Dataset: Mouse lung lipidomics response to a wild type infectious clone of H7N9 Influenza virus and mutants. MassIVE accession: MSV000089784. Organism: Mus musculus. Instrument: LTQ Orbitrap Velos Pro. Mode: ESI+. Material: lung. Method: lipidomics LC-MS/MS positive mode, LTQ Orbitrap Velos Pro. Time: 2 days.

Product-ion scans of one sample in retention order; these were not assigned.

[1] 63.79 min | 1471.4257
ProductMz = 873.5122, 599.6939, 875.7037, 899.5765, 1190.6260, 894.9919, 1145.9689, 895.8129, 849.5428, 897.6667, 429.1594, 901.6401, 874.2106, 869.4974, 1290.3923, 870.4541, 896.5753, 847.6519
rel. int. = 100, 20, 12, 7, 7, 6, 5, 5, 4, 4, 4, 4, 3, 3, 3, 3, 3, 2

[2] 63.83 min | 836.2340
ProductMz = 652.5972, 653.6019, 776.5892, 357.0662, 355.0684, 149.0442, 356.0691, 221.0834, 146.9811, 299.0604, 777.5921, 358.0668, 301.0578, 283.0474, 184.0723, 281.0504, 359.0618, 223.0799, 225.0420, 300.0616, 285.0079, 287.0052
rel. int. = 100, 37, 33, 29, 18, 17, 16, 15, 13, 13, 13, 12, 12, 9, 9, 9, 9, 8, 8, 8, 7, 7

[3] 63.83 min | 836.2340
ProductMz = 776.6647, 777.6482, 357.0847, 356.0941, 355.0789, 358.0785, 651.6072, 359.0496, 283.0361, 281.0688, 282.0312, 505.1583, 652.6847, 431.1488, 507.2209, 819.1150, 653.7666, 506.1504, 268.9694, 266.9838, 433.1183, 284.0245
rel. int. = 100, 50, 28, 16, 15, 15, 14, 9, 7, 6, 5, 5, 4, 4, 3, 3, 3, 3, 3, 3, 2, 2

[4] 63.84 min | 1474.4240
ProductMz = 873.5293, 875.6272, 601.6468, 599.6915, 874.6923, 872.6415, 849.3939, 876.4299, 1474.4180, 621.5665, 1211.8303, 1414.3667, 319.3136, 847.7133, 652.6356, 1185.8365, 857.4663
rel. int. = 100, 96, 39, 24, 17, 5, 4, 4, 4, 3, 3, 2, 2, 2, 2, 2, 2

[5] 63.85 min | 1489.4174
ProductMz = 1235.9094, 1339.1949, 852.9113, 1187.9905, 890.4720, 1209.8763, 996.8347, 1471.7659, 489.8986, 857.6317, 873.3840, 849.7504, 899.5544, 865.5868, 971.0096, 1473.4250, 1125.8174, 1341.2739, 1324.2664, 901.8298
rel. int. = 100, 96, 70, 61, 56, 51, 49, 45, 44, 40, 34, 31, 30, 28, 25, 23, 19, 17, 15, 9

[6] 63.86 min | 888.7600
ProductMz = 843.7594, 589.4974, 829.6313, 587.5027, 615.4890, 871.7589, 563.4984, 575.5327, 853.7560, 561.5181, 591.5536, 870.6588, 573.5271, 617.5103, 601.5825, 825.8414, 705.6017, 843.1217, 547.5044, 590.5117, 549.5908, 632.5331
rel. int. = 100, 75, 66, 56, 35, 34, 33, 30, 29, 26, 26, 25, 24, 23, 22, 13, 12, 12, 12, 10, 9, 9

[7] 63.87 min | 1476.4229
ProductMz = 876.6011, 875.6841, 874.6451, 877.5966, 873.8798, 603.6423, 600.6191, 601.5573, 602.6161, 627.8081, 856.5472, 851.7615, 901.8209, 1344.1057, 1458.2302, 918.5138, 1232.3412, 1335.0875, 849.5190, 898.0078, 355.3314, 1146.1638
rel. int. = 100, 79, 74, 67, 51, 44, 37, 25, 25, 11, 8, 7, 6, 6, 6, 5, 4, 4, 4, 3, 3, 2

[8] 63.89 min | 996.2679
ProductMz = 237.0576, 238.1147, 835.7343, 355.0924, 311.1404, 385.1746, 978.8676, 371.1932, 607.3624, 965.1588, 445.2303, 356.1228, 520.1345, 312.1850, 281.0319, 681.5961, 430.2010, 979.8267, 519.1481, 504.2354, 429.1152, 937.4485
rel. int. = 100, 26, 21, 13, 12, 8, 7, 7, 7, 7, 7, 7, 6, 6, 6, 6, 5, 5, 5, 5, 5, 5

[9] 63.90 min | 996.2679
ProductMz = 237.0255, 371.0945, 311.1349, 355.0901, 445.0492, 459.1150, 429.1306, 341.0377, 681.2992, 385.1782, 503.1748, 607.2751, 978.9213, 280.9763, 206.9336, 977.9430, 964.3149, 533.2357, 266.9391, 519.2258, 937.8097
rel. int. = 100, 14, 13, 11, 11, 7, 6, 6, 6, 6, 5, 4, 4, 4, 4, 4, 4, 3, 3, 3, 3

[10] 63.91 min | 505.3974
ProductMz = 487.4406, 282.9930, 281.0367, 460.3611, 417.0572, 282.1196, 469.4772, 445.4226, 459.5267, 488.3966, 221.0580, 447.1540, 343.0150, 497.1369, 442.3206, 284.0404, 223.0632, 489.1711, 137.0829, 301.0487, 341.1842, 486.4777
rel. int. = 100, 71, 55, 34, 34, 29, 22, 19, 16, 14, 12, 12, 11, 11, 9, 9, 9, 8, 7, 7, 6, 6

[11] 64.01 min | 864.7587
ProductMz = 805.6161, 575.5588, 681.6271, 591.5278, 801.7152, 549.5515, 547.6027, 679.6453, 593.5534, 551.5573, 609.4479, 590.5518, 846.7548, 550.5754, 577.5819, 819.7765, 565.5413, 563.5147, 611.5527, 847.8060, 545.5419, 723.6586
rel. int. = 100, 24, 19, 19, 16, 14, 13, 12, 11, 10, 9, 9, 8, 8, 8, 8, 8, 7, 6, 6, 5, 5

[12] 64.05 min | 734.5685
ProductMz = 183.9703, 717.5975, 629.5632, 437.3918, 601.5541, 407.3145, 435.3535, 409.3479, 461.3573, 699.6111, 547.4940, 439.3764, 411.3233, 573.4924, 433.3359, 593.5524, 575.6226, 463.4473
rel. int. = 100, 50, 39, 26, 26, 21, 17, 10, 8, 7, 7, 5, 4, 4, 3, 3, 2, 2

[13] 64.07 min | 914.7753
ProductMz = 869.7383, 615.5586, 587.5311, 589.5466, 855.6753, 879.8303, 601.5912, 613.5902, 896.8845, 897.9075, 573.5270, 575.5667, 851.7966, 617.5559, 599.5327, 616.5448, 859.5647, 854.7542, 731.7306, 600.5482, 633.6079, 631.6815
rel. int. = 100, 44, 42, 42, 28, 22, 19, 17, 15, 15, 14, 12, 11, 10, 8, 8, 6, 6, 6, 5, 4, 4

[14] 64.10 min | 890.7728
ProductMz = 827.7587, 831.6450, 845.7479, 575.5559, 872.7509, 591.5906, 890.7733, 589.5223, 549.6019, 571.4827, 590.6000, 577.5155, 573.5423, 547.5702, 809.8392, 705.6115, 619.6459, 576.5485, 749.7563, 603.6591, 617.5502, 707.6654
rel. int. = 100, 27, 27, 27, 19, 18, 16, 15, 14, 13, 9, 9, 8, 7, 7, 7, 6, 6, 6, 6, 6, 5

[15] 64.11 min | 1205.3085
ProductMz = 355.0894, 1188.1005, 445.0987, 503.0620, 371.1288, 326.8141, 446.1288, 341.0894, 372.2303, 1044.4728, 625.4483, 281.1086, 356.0724, 905.8820, 429.2466, 879.0605, 898.9988, 571.3613, 973.0769, 803.8341, 1143.4011, 267.0227
rel. int. = 100, 92, 86, 75, 53, 53, 46, 45, 39, 37, 34, 30, 27, 25, 25, 24, 22, 22, 22, 21, 21, 21

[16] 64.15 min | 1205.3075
ProductMz = 1187.1606, 371.1452, 445.0597, 429.1305, 341.0702, 1154.2502, 355.1395, 975.2698, 281.1726, 430.1099, 875.7349, 520.2245, 1145.1597, 1038.5034, 1033.1520, 1188.2173, 568.6491, 923.4868, 1133.0400, 341.9088, 774.8083, 372.1503
rel. int. = 100, 65, 51, 46, 40, 38, 34, 31, 29, 27, 27, 25, 20, 20, 20, 19, 19, 15, 15, 15, 15, 15

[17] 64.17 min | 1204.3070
ProductMz = 445.2210, 341.1271, 355.2081, 1186.2493, 429.1635, 503.1742, 371.2572, 281.1341, 863.9240, 653.5240, 1187.0862, 990.1041, 1142.8702, 618.4238, 898.1477, 892.3146, 814.6578, 860.8075, 721.8253, 1030.0681, 1161.1887, 1089.6238
rel. int. = 100, 82, 75, 52, 43, 39, 38, 32, 24, 23, 22, 19, 18, 18, 17, 16, 16, 15, 15, 14, 14, 14

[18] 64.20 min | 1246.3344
ProductMz = 1229.0793, 680.9962, 1071.9280, 812.9586, 1187.2123, 829.8352, 1231.0066, 608.2745, 1134.8903, 991.6217, 892.6746, 941.0258, 793.6796, 1065.6880, 327.3401, 1018.0485, 513.5352, 984.2197, 1071.1443, 1057.1865, 629.8652, 1239.0776
rel. int. = 100, 87, 56, 52, 49, 49, 48, 45, 45, 45, 43, 43, 38, 38, 36, 33, 33, 32, 32, 31, 29, 29

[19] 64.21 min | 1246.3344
ProductMz = 1228.3419, 815.2219, 1186.4198, 1188.2321, 823.7417, 357.2652, 1023.6697, 1040.0681, 1105.9839, 1142.1637, 1228.9922, 687.3588, 528.4374, 973.9630, 746.5073, 1165.2708, 1095.3606, 1115.9189, 1183.4148, 962.1659, 954.3621, 987.0563
rel. int. = 100, 60, 46, 32, 29, 27, 27, 26, 24, 24, 23, 22, 22, 22, 21, 21, 21, 20, 19, 18, 18, 18

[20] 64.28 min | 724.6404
ProductMz = 364.2385, 424.3495, 679.4863, 425.3417, 605.5946, 707.6652, 623.3741, 423.3716, 706.6071, 361.2465, 724.6296, 604.5778, 591.5575, 681.5309, 438.4279, 426.3832, 577.5629, 427.3452, 439.3549, 549.5776, 450.4795, 661.6471
rel. int. = 100, 85, 83, 79, 75, 53, 42, 38, 34, 32, 30, 29, 26, 26, 14, 12, 11, 11, 11, 10, 8, 8

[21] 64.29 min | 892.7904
ProductMz = 184.0725, 317.2078, 611.4623, 635.4612, 575.5021, 637.4778, 124.9994, 609.4446, 636.4669, 319.2239, 549.4854, 612.4669, 99.0784, 573.4843
rel. int. = 100, 12, 7, 7, 6, 5, 4, 3, 3, 3, 2, 2, 2, 2

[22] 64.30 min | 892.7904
ProductMz = 575.5250, 829.7861, 573.5295, 547.4937, 549.5260, 601.5500, 811.8510, 874.8450, 577.5417, 591.5345, 637.5219, 611.5016, 847.6420, 635.5170, 829.1093, 183.9550, 613.5344, 830.5619, 593.6456, 609.4604, 612.4917, 576.5618
rel. int. = 100, 78, 35, 33, 27, 13, 7, 6, 6, 5, 5, 5, 4, 4, 4, 3, 3, 3, 3, 3, 3, 3

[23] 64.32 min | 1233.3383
ProductMz = 1215.0548, 1215.9819, 1187.1831, 1197.7965, 848.8732, 920.8768, 786.7094, 1211.0704, 1189.8035, 1173.9917, 1143.8262, 826.8501, 1191.1544, 913.6183, 873.8882, 813.7482, 768.7104, 446.0979, 825.1271, 758.5350, 763.6580, 1170.3209
rel. int. = 100, 59, 55, 55, 50, 45, 39, 38, 37, 35, 34, 33, 32, 30, 30, 29, 29, 28, 27, 26, 26, 25

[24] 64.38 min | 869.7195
ProductMz = 869.7167, 184.0725, 613.4787, 615.4933, 587.4622, 185.0761, 321.2389, 295.2233, 597.4832, 589.4778, 575.5014, 641.5086, 549.4863, 124.9992, 95.0853, 571.4675, 277.2153, 539.4435, 313.2730, 275.1988, 557.4543, 612.4666
rel. int. = 100, 47, 13, 7, 6, 6, 4, 4, 3, 3, 3, 2, 2, 1, 1, 1, 1, 1, 1, 1, 1, 1

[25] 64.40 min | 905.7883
ProductMz = 888.7952, 870.8112, 632.5697, 887.7449, 823.7131, 606.5458, 578.6754, 842.8981, 860.7758, 623.5637, 605.6017, 631.5339, 577.5204, 604.6000, 869.9635, 603.5911, 842.2572, 625.7485, 764.8042, 845.5984, 649.6538, 614.5416
rel. int. = 100, 96, 41, 33, 31, 30, 28, 28, 21, 18, 16, 15, 15, 15, 13, 10, 9, 8, 7, 7, 7, 6

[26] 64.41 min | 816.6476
ProductMz = 184.0228, 184.9913, 561.5269, 799.8273, 676.7898, 799.0067, 632.6307, 589.5383, 757.6920, 758.8630
rel. int. = 100, 12, 11, 8, 6, 5, 4, 3, 3, 3

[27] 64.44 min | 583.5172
ProductMz = 267.1725, 565.5716, 285.2711, 520.5476, 299.1966, 327.2330, 525.4889, 523.4382, 566.5802, 284.3203, 538.5701, 526.6237, 509.4221, 283.2455, 183.1888, 291.2744, 338.9918, 486.5841, 502.4825, 524.3297, 423.7085, 533.8813
rel. int. = 100, 98, 90, 37, 37, 37, 34, 29, 26, 18, 15, 15, 13, 12, 12, 11, 11, 11, 11, 11, 10, 10

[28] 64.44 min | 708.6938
ProductMz = 551.3258, 607.3884, 495.2637, 184.0726, 663.4489, 409.3295, 603.5361, 185.0771, 582.3626, 276.3473, 131.9664, 392.2254, 270.9850, 520.6888, 99.0715
rel. int. = 100, 64, 54, 14, 11, 8, 4, 4, 2, 2, 2, 2, 2, 2, 2

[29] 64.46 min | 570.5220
ProductMz = 553.4314, 552.4386, 507.3876, 525.5157, 311.3525, 371.2980, 489.3997, 471.4092, 510.5623, 297.2899, 524.8314, 514.4018, 511.3299, 526.8621, 453.3577, 370.3381, 299.1150, 337.1431, 512.5569, 535.4788, 439.3000, 177.1132
rel. int. = 100, 52, 31, 27, 16, 16, 13, 11, 10, 9, 8, 7, 7, 7, 7, 6, 6, 6, 6, 6, 6, 6

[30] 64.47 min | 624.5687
ProductMz = 607.4668, 606.4760, 568.4664, 561.5297, 269.1653, 579.5934, 338.3135, 337.2774, 369.1253, 567.6017, 221.0116, 550.3943, 589.5194, 295.0507, 551.5263, 566.5506, 439.4543, 431.1826, 535.8211, 525.5460, 588.4916, 297.2959
rel. int. = 100, 88, 50, 48, 39, 38, 21, 20, 19, 18, 16, 12, 11, 11, 9, 9, 9, 9, 8, 8, 8, 8

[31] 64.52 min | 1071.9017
ProductMz = 1054.1698, 237.0990, 1012.3077, 355.2560, 815.9240, 881.7208, 966.8899, 311.1697, 956.1471, 1053.3959, 1027.9622, 797.6980, 1055.0266, 239.0391, 867.7181, 984.0844, 469.3339, 843.3330, 912.2408, 879.7930, 251.1598, 1037.8595
rel. int. = 100, 71, 62, 29, 19, 19, 18, 18, 17, 15, 15, 14, 14, 14, 14, 13, 12, 11, 11, 10, 10, 10

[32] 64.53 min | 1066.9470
ProductMz = 1049.1071, 1050.1072, 1006.9221, 1023.2135, 824.8145, 1008.8906, 904.7294, 428.3610, 1046.9329, 835.7108, 1048.4259, 629.3655, 1006.2244, 879.6840, 1036.8707, 931.8430, 1011.7385, 1023.8461, 798.7299, 440.3193, 836.7318, 784.6263
rel. int. = 100, 49, 44, 28, 28, 24, 21, 19, 17, 16, 15, 15, 15, 15, 15, 14, 14, 14, 14, 14, 13, 12

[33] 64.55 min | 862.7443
ProductMz = 591.5479, 589.5212, 575.5275, 563.5201, 549.5449, 845.5959, 617.5566, 565.5356, 547.5565, 862.7463, 577.5724, 803.7009, 817.7557, 677.6926, 775.6146, 827.7595, 590.6106, 561.5295, 619.5895, 576.5512, 592.5132, 799.9055
rel. int. = 100, 94, 50, 44, 36, 33, 27, 21, 19, 6, 6, 5, 5, 5, 4, 4, 4, 3, 3, 2, 2, 2

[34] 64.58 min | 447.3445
ProductMz = 289.0312, 141.0626, 307.1581, 99.0900, 148.9566, 431.1053
rel. int. = 100, 73, 33, 17, 6, 3

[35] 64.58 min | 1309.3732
ProductMz = 1261.4601, 1260.3746, 1275.3475, 355.0039, 430.1760, 431.0589, 1251.9437, 1148.7797, 1159.2473, 1225.6851, 1053.8169, 295.1807, 1258.6305, 505.6557, 372.2727, 445.3967
rel. int. = 100, 31, 17, 17, 16, 13, 12, 11, 11, 10, 9, 8, 8, 3, 3, 3

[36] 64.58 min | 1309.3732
ProductMz = 1260.2296, 503.9813, 1274.5598, 1209.3248, 429.1307, 414.9550, 1179.1069, 1079.1440, 811.8884, 1293.2328, 575.9301, 1244.4001, 326.9162, 341.0300, 1279.4423, 1175.9148, 342.1378, 1012.8070, 355.0964, 678.2202, 326.0187, 1265.2333
rel. int. = 100, 24, 23, 19, 18, 17, 15, 11, 11, 9, 8, 7, 7, 7, 7, 7, 6, 6, 6, 5, 5, 5

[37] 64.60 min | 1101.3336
ProductMz = 237.0780, 238.0787, 239.0749, 223.0619, 163.0591, 149.0434, 311.0945, 312.0954, 299.0591, 1008.7327, 739.0977, 676.7914, 176.9724, 881.8961, 235.9113, 521.4998
rel. int. = 100, 33, 20, 9, 8, 4, 3, 3, 2, 2, 2, 2, 2, 2, 2, 2

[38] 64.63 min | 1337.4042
ProductMz = 1275.3939, 356.2355, 1261.3197, 340.9727, 503.0770, 429.1104, 355.1442, 371.0983, 579.3673, 342.0647, 326.9675, 324.9308, 1169.0774, 1248.8571, 430.0375, 445.2104, 357.0532, 461.6932, 966.0459, 282.1516, 1017.6685, 281.2185
rel. int. = 100, 96, 84, 58, 54, 51, 49, 47, 45, 44, 43, 42, 39, 35, 35, 32, 32, 32, 29, 27, 26, 25

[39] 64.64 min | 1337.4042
ProductMz = 429.1889, 355.0811, 1274.5140, 1259.8584, 356.0481, 504.2375, 430.2074, 308.9738, 341.0792, 503.1553, 1053.4949, 1319.2101, 997.2101, 359.0339, 1036.7340, 446.1754, 728.6854, 372.1358, 711.5922, 576.8536, 1079.0538, 1201.0627
rel. int. = 100, 93, 78, 54, 49, 44, 44, 30, 30, 29, 27, 24, 22, 21, 21, 18, 18, 17, 16, 15, 15, 14

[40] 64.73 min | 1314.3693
ProductMz = 1265.2306, 1279.7125, 432.0515, 1023.4355, 431.1030, 1264.1877, 409.2265, 1154.3835, 503.0821, 1297.0728
rel. int. = 100, 37, 25, 23, 18, 17, 15, 14, 13, 12

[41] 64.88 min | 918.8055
ProductMz = 184.0723, 317.2073, 636.4637, 638.4793, 318.2106, 102.0799, 100.1118, 635.4618, 637.4771, 573.4869, 575.5027, 106.8441, 435.9961, 831.6063, 717.3228, 438.8663, 471.4121, 527.5771, 689.8032, 260.9948, 154.8600, 331.1230
rel. int. = 100, 38, 31, 28, 20, 16, 13, 13, 12, 3, 3, 3, 3, 3, 2, 2, 2, 2, 2, 2, 2, 2

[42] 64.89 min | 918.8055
ProductMz = 855.8359, 573.5767, 900.9556, 575.5446, 601.5646, 599.5886, 837.8154, 636.5972, 603.6935, 873.8214, 577.6190, 619.5837, 591.5515, 638.6550, 617.6195, 576.4399, 635.5493, 618.6384, 856.7413, 317.2338
rel. int. = 100, 19, 17, 15, 15, 13, 6, 5, 5, 4, 4, 4, 4, 3, 3, 2, 2, 2, 2, 2

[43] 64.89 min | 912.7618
ProductMz = 335.2166, 305.9791, 894.7327, 629.4777, 655.4916, 657.5030, 656.4901, 95.0855, 631.4984, 100.1119, 627.4762, 337.2299, 784.6204, 628.4481, 137.1329, 577.5297, 283.0186, 147.1157, 97.1012, 601.5150, 121.1007, 237.9048
rel. int. = 100, 95, 87, 83, 75, 69, 68, 66, 65, 57, 53, 52, 46, 45, 43, 42, 41, 41, 41, 40, 39, 36

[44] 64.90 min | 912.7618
ProductMz = 895.7798, 894.8539, 615.5327, 591.6078, 880.8385, 877.7808, 599.5317, 630.5964, 629.5150, 613.5938, 639.6089, 657.6155, 849.8650, 577.6260, 601.5757, 597.5818, 617.5527, 604.6473, 824.7625, 852.6359, 625.6515, 628.5459
rel. int. = 100, 61, 53, 45, 43, 41, 37, 37, 23, 21, 18, 13, 12, 11, 11, 10, 10, 9, 9, 8, 8, 8

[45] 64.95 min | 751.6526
ProductMz = 627.6189, 706.5862, 649.6915, 733.6486, 608.7007, 695.6401, 734.7606, 611.5083, 667.7281, 364.3293, 365.3215, 390.3600, 552.6392, 391.4089, 626.5997, 677.7842, 362.3224, 387.3582, 708.5942, 551.4509, 691.5338, 478.5252
rel. int. = 100, 63, 52, 38, 27, 25, 18, 17, 15, 14, 14, 13, 13, 11, 11, 11, 9, 8, 8, 8, 7, 7

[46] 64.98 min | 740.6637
ProductMz = 681.4808, 599.5284, 722.7274, 695.5833, 597.5947, 722.0400, 697.4955, 459.4525, 723.7072, 487.4382, 569.5489, 625.6383, 579.6178, 607.6063, 440.4504, 441.4162, 467.3866, 437.2426, 466.4182, 704.9110, 682.4659, 469.5154
rel. int. = 100, 74, 37, 29, 21, 19, 17, 17, 15, 14, 11, 10, 9, 8, 8, 8, 8, 8, 7, 7, 7, 7

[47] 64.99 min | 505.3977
ProductMz = 487.4899, 460.3969, 445.5451, 417.3054, 447.1539, 431.2949, 488.3850, 469.5443, 281.0538, 283.1116, 442.3590, 361.3416, 418.3516, 411.3647, 477.4735, 459.3370, 379.4121, 371.7535, 343.1773, 253.2505, 221.2474, 123.0845
rel. int. = 100, 24, 18, 15, 15, 14, 13, 11, 10, 9, 9, 9, 8, 7, 7, 7, 6, 6, 6, 6, 5, 5

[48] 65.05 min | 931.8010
ProductMz = 913.8831, 886.8630, 871.6577, 649.6046, 895.7617, 873.8282, 633.5504, 868.8966, 634.6974, 914.9512, 896.6564, 885.9279, 604.5297, 675.6575, 769.6105, 603.5739, 630.6836, 637.5061, 624.7433, 805.8173, 819.7622, 600.6372
rel. int. = 100, 69, 66, 44, 33, 28, 26, 24, 24, 22, 20, 19, 19, 17, 17, 16, 16, 16, 15, 15, 14, 13

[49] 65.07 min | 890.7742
ProductMz = 589.5321, 591.5565, 873.8174, 845.6766, 575.5546, 617.5846, 619.5958, 855.8955, 590.5526, 563.5027, 577.5387, 549.6237, 831.7284, 593.5714, 576.5674, 592.5023, 618.5598, 603.5900, 616.5765, 827.7997, 872.8423, 602.6000
rel. int. = 100, 86, 58, 50, 44, 41, 40, 37, 34, 33, 32, 26, 26, 22, 21, 21, 19, 18, 14, 11, 9, 7

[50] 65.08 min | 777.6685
ProductMz = 653.6342, 654.6603, 578.5648, 760.6208, 550.5238, 759.5573, 392.2979, 393.2645, 652.6208, 577.4736, 184.0150, 386.3073, 717.7054, 549.6691, 385.2681, 636.6396, 592.5796, 390.3078, 734.6130, 732.8167, 504.4453, 503.4372
rel. int. = 100, 76, 29, 27, 21, 19, 18, 14, 11, 11, 10, 9, 6, 5, 4, 4, 4, 4, 4, 4, 4, 4

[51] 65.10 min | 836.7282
ProductMz = 563.5076, 776.6677, 777.6514, 549.5347, 651.5897, 565.5511, 591.5399, 778.6616, 537.5139, 819.7679, 577.6401, 819.0707, 551.5654, 652.6451, 653.6768, 564.4943, 523.6197
rel. int. = 100, 72, 66, 59, 39, 39, 32, 29, 20, 19, 8, 5, 4, 3, 3, 2, 2

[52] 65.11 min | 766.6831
ProductMz = 642.6442, 625.5812, 641.6437, 749.6069, 748.7307, 707.6479, 183.9971, 513.4486, 721.6322, 723.8256, 640.7532, 595.5873, 668.7042, 577.4743, 703.8184, 706.8242, 389.3527, 723.1093, 747.8135, 378.3964, 406.4051, 623.6360
rel. int. = 100, 78, 69, 33, 33, 30, 27, 19, 17, 17, 10, 9, 9, 7, 7, 7, 7, 6, 6, 6, 5, 5

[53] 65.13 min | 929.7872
ProductMz = 911.8297, 869.8502, 893.8966, 603.4608, 897.9104, 647.6244, 885.0636, 871.8392, 810.7762, 783.8176, 870.7880, 842.0391, 630.5359, 673.6432, 799.6946, 631.6033, 309.2650, 632.7019, 867.8822, 577.6476, 809.6757, 895.7783
rel. int. = 100, 67, 47, 40, 35, 26, 22, 14, 13, 13, 12, 11, 11, 9, 8, 8, 8, 8, 7, 7, 7, 7

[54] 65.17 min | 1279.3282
ProductMz = 445.2678, 372.1836, 446.9058, 1263.2283, 429.3423, 430.9763, 371.2564, 895.8475, 1013.7408, 1096.3574, 357.0102, 1244.1416, 969.8956, 460.0905, 430.1884, 283.0909, 557.5918, 519.1947, 796.8970, 782.7004, 356.1888, 1234.1553
rel. int. = 100, 63, 47, 44, 42, 41, 41, 41, 40, 39, 38, 32, 29, 26, 26, 26, 25, 24, 24, 24, 22, 22

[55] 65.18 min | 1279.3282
ProductMz = 355.1703, 445.2064, 1279.3469, 325.1494, 1219.2820, 356.0721, 341.0551, 429.0169, 372.1385, 1261.3413, 430.2149, 1037.9065, 1061.8373, 966.1476, 519.4490, 1105.1954, 446.2176, 359.0204, 924.9302, 996.8092, 736.7206, 499.6565
rel. int. = 100, 100, 91, 82, 76, 73, 69, 66, 47, 45, 45, 27, 25, 23, 22, 22, 21, 18, 18, 17, 16, 15

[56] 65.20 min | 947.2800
ProductMz = 883.9189, 928.9368, 929.9220, 667.5803, 865.8894, 665.8449, 691.5687, 664.5685, 623.5909, 621.5580, 647.7067, 886.8540, 901.9634, 602.4293, 617.6813, 882.8201, 600.7333, 690.4915, 683.6039, 407.2694, 601.5569, 803.6245
rel. int. = 100, 68, 35, 33, 31, 27, 23, 20, 15, 13, 13, 13, 12, 11, 11, 10, 10, 9, 9, 8, 8, 8

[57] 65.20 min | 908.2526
ProductMz = 355.0682, 359.0270, 221.0835, 149.0442, 225.0419, 299.0608, 357.0662, 361.0241, 341.0165, 239.0938, 356.0692, 360.0274, 281.0500, 285.0083, 343.0149, 429.0873, 342.0173, 222.0832, 431.0850, 301.0577, 300.0614, 167.0545
rel. int. = 100, 89, 83, 81, 62, 58, 56, 52, 49, 45, 45, 42, 40, 39, 29, 25, 23, 21, 21, 20, 18, 17

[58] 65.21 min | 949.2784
ProductMz = 932.1604, 930.9309, 864.8467, 669.6217, 885.8754, 798.7972, 667.5438, 856.0314, 665.5432, 693.6184, 685.6602, 666.7756, 829.7803, 784.6964, 603.6008, 838.7330, 903.8885, 468.5508, 889.9287, 574.7756, 902.8214, 503.5673
rel. int. = 100, 75, 69, 67, 61, 55, 53, 53, 49, 44, 41, 40, 37, 36, 33, 31, 30, 30, 28, 27, 27, 25

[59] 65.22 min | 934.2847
ProductMz = 870.9993, 915.9470, 632.6899, 888.7419, 578.6372, 633.5079, 577.6302, 916.8839, 429.1440, 606.5823, 870.0796, 898.7817, 634.6790, 604.5688, 605.5814, 576.7649, 614.5857, 651.7473, 650.4980, 631.6074, 602.6575, 873.8766
rel. int. = 100, 59, 54, 44, 32, 32, 31, 29, 26, 26, 24, 21, 19, 19, 19, 17, 16, 15, 15, 14, 13, 13

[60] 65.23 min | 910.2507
ProductMz = 361.0245, 357.0663, 149.0442, 221.0834, 355.0684, 225.0419, 359.0285, 356.0692, 360.0274, 343.0135, 299.0606, 223.0797, 301.0576, 281.0501, 239.0936, 222.0837, 341.0166, 285.0082, 283.0471, 358.0666, 362.0241, 342.0166
rel. int. = 100, 100, 98, 89, 72, 61, 61, 59, 51, 49, 48, 46, 44, 42, 42, 36, 35, 35, 33, 32, 30, 29

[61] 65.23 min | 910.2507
ProductMz = 431.0884, 357.0451, 430.0872, 432.0689, 429.0761, 433.0611, 355.0431, 356.0515, 342.9702, 358.0345, 340.9940, 893.0707, 341.9719, 359.0463, 283.0034, 280.9917, 343.9854, 628.5360, 505.0901, 345.0334, 267.0494, 282.0733
rel. int. = 100, 50, 48, 48, 42, 40, 31, 29, 24, 21, 16, 14, 14, 12, 11, 10, 8, 8, 7, 6, 6, 5

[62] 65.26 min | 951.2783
ProductMz = 919.9495, 811.8359, 933.9241, 669.5797, 446.0662, 587.2986, 932.9093, 625.7167, 866.3741, 715.7104, 672.6370, 551.5305, 765.7004, 891.5360, 844.2604, 556.3538, 639.7062, 892.2081, 845.9430, 601.7186, 389.1831, 887.9041
rel. int. = 100, 54, 53, 50, 46, 37, 37, 35, 35, 31, 30, 29, 28, 27, 25, 23, 23, 22, 22, 21, 21, 21

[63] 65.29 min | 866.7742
ProductMz = 551.5610, 549.5421, 611.5253, 593.5341, 577.5948, 807.7192, 547.5159, 725.8019, 592.6198, 585.6049, 848.8612, 613.6135, 681.6357, 184.0177, 579.6660, 575.6256, 578.5728, 565.5274, 567.5498, 849.8085, 591.5837, 550.5068
rel. int. = 100, 87, 61, 60, 54, 44, 42, 37, 36, 34, 31, 30, 28, 28, 22, 22, 22, 21, 19, 18, 15, 13
